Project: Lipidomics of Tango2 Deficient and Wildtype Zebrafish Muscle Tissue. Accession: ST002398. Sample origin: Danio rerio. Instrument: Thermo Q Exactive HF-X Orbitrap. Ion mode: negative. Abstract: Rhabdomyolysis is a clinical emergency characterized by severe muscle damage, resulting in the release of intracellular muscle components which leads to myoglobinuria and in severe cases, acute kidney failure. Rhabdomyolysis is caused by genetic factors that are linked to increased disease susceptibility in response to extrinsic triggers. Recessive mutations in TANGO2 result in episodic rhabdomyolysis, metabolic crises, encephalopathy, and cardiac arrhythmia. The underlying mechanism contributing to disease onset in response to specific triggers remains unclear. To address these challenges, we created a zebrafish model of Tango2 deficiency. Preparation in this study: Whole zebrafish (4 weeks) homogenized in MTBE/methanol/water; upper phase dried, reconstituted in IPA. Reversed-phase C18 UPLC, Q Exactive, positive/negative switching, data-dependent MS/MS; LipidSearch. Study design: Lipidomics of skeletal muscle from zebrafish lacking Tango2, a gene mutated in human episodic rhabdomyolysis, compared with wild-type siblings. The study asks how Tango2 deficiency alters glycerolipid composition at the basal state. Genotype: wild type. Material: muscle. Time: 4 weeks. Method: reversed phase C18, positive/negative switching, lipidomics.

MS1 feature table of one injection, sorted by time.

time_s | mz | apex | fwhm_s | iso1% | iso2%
275 | 416.0564 | 5.4e5 | 19 | - | -
275 | 385.0089 | 2.3e5 | 14 | - | -
275 | 481.0094 | 2.2e5 | 37 | - | -
277 | 201.8347 | 2.1e5 | 19 | - | -
278 | 414.0596 | 6.0e5 | 14 | - | -
278 | 474.1037 | 3.3e5 | 14 | - | -
278 | 441.2531 | 2.8e5 | 37 | - | -
278 | 418.0535 | 2.1e5 | 11 | - | -
278 | 462.0801 | 1.6e5 | 8 | - | -
278 | 321.8140 | 1.3e5 | 16 | - | -
279 | 863.5293 | 1.1e6 | 16 | 35 | -
279 | 303.2336 | 9.0e5 | 17 | 23 | -
279 | 468.0689 | 6.2e5 | 16 | 31 | -
279 | 862.5270 | 2.6e5 | 19 | - | -
279 | 324.9904 | 1.9e5 | 29 | - | -
281 | 411.3487 | 8.9e5 | 16 | - | -
281 | 862.5841 | 6.8e5 | 16 | - | -
281 | 492.0885 | 4.9e5 | 17 | - | -
281 | 560.0426 | 3.3e5 | 33 | - | -
281 | 436.0278 | 2.3e5 | 73 | - | -
281 | 493.1122 | 2.0e5 | 16 | - | -
281 | 381.0154 | 1.9e5 | 18 | - | -
281 | 290.9869 | 1.5e5 | 19 | - | -
282 | 458.1296 | 3.1e5 | 20 | - | -
282 | 823.0750 | 2.7e5 | 11 | - | -
282 | 240.9896 | 1.4e5 | 13 | - | -
284 | 862.6334 | 7.1e5 | 21 | - | -
284 | 218.9371 | 5.0e5 | 21 | - | -
284 | 218.9265 | 4.5e5 | 33 | - | -
284 | 266.9866 | 2.7e5 | 71 | - | -
284 | 297.2437 | 2.2e5 | 30 | - | -
284 | 435.0075 | 1.7e5 | 9 | - | -
285 | 381.1065 | 1.1e6 | 18 | 22 | 61
285 | 492.1096 | 8.9e5 | 30 | - | -
285 | 490.1123 | 7.8e5 | 11 | - | -
285 | 451.3804 | 6.2e5 | 13 | - | -
285 | 490.1792 | 3.5e5 | 16 | - | -
285 | 412.3521 | 2.4e5 | 23 | - | -
285 | 216.9888 | 2.0e5 | 72 | - | -
285 | 373.0101 | 1.7e5 | 9 | - | -
285 | 358.9942 | 1.6e5 | 17 | - | -
285 | 300.9914 | 1.5e5 | 6 | - | -
286 | 534.3577 | 6.0e5 | 20 | 40 | -
286 | 594.3793 | 5.0e5 | 20 | - | -
286 | 228.9895 | 2.6e5 | 116 | - | -
286 | 519.1283 | 2.2e5 | 18 | - | -
286 | 329.2490 | 1.8e5 | 13 | - | -
288 | 490.0913 | 7.2e5 | 14 | - | -
288 | 863.6110 | 3.9e5 | 14 | - | -
288 | 225.7984 | 2.2e5 | 50 | - | -
288 | 1466.9770 | 2.1e5 | 36 | - | -
289 | 813.0729 | 2.6e5 | 14 | - | -
289 | 365.0031 | 2.3e5 | 31 | - | -
289 | 249.9782 | 2.1e5 | 10 | - | -
289 | 796.0849 | 1.8e5 | 17 | - | -
289 | 297.1535 | 1.5e5 | 6 | - | -
291 | 516.1277 | 8.2e5 | 18 | 45 | -
291 | 463.1142 | 2.7e5 | 13 | - | -
291 | 341.0034 | 2.3e5 | 50 | - | -
291 | 344.9968 | 2.1e5 | 23 | - | -
291 | 271.0005 | 1.8e5 | 13 | - | -
291 | 323.0125 | 1.8e5 | 26 | - | -
291 | 329.0034 | 1.6e5 | 7 | - | -
291 | 312.9913 | 1.6e5 | 9 | - | -
292 | 862.6105 | 1.0e6 | 14 | - | -
292 | 863.5059 | 7.4e5 | 14 | - | -
292 | 409.1189 | 6.1e5 | 18 | - | -
292 | 395.3539 | 5.3e5 | 14 | - | -
292 | 301.6748 | 4.3e5 | 30 | - | -
292 | 548.1780 | 3.7e5 | 14 | - | -
292 | 520.1222 | 3.6e5 | 17 | - | -
292 | 451.0185 | 3.3e5 | 174 | - | -
292 | 474.2872 | 2.4e5 | 14 | - | -
292 | 420.9907 | 2.4e5 | 60 | - | -
292 | 321.8144 | 2.2e5 | 11 | - | -
292 | 361.0096 | 2.1e5 | 16 | - | -
292 | 209.8336 | 1.9e5 | 13 | - | -
294 | 218.9301 | 9.5e5 | 37 | - | -
294 | 484.1454 | 3.2e5 | 17 | - | -
294 | 371.0665 | 2.4e5 | 17 | - | -
294 | 478.1560 | 2.1e5 | 13 | - | -
294 | 246.9998 | 1.7e5 | 11 | - | -
295 | 461.1172 | 1.4e6 | 13 | 36 | -
295 | 407.1221 | 1.1e6 | 18 | - | -
295 | 381.2320 | 3.4e5 | 74 | - | -
295 | 415.0177 | 1.9e5 | 17 | - | -
295 | 228.9693 | 1.5e5 | 11 | - | -
296 | 518.1250 | 8.0e5 | 20 | - | -
296 | 524.1761 | 6.6e5 | 16 | - | -
296 | 379.1587 | 5.2e5 | 11 | - | -
296 | 279.2331 | 4.4e5 | 14 | - | -
296 | 450.1043 | 3.9e5 | 13 | - | -
296 | 762.6018 | 2.9e5 | 57 | - | -
296 | 548.2988 | 2.6e5 | 9 | - | -
296 | 465.3956 | 2.4e5 | 9 | - | -
296 | 500.0868 | 2.1e5 | 10 | - | -
296 | 324.9907 | 1.8e5 | 11 | - | -
298 | 444.0696 | 9.0e5 | 17 | - | -
298 | 283.2648 | 7.3e5 | 26 | 25 | -
298 | 863.5569 | 5.2e5 | 14 | - | -
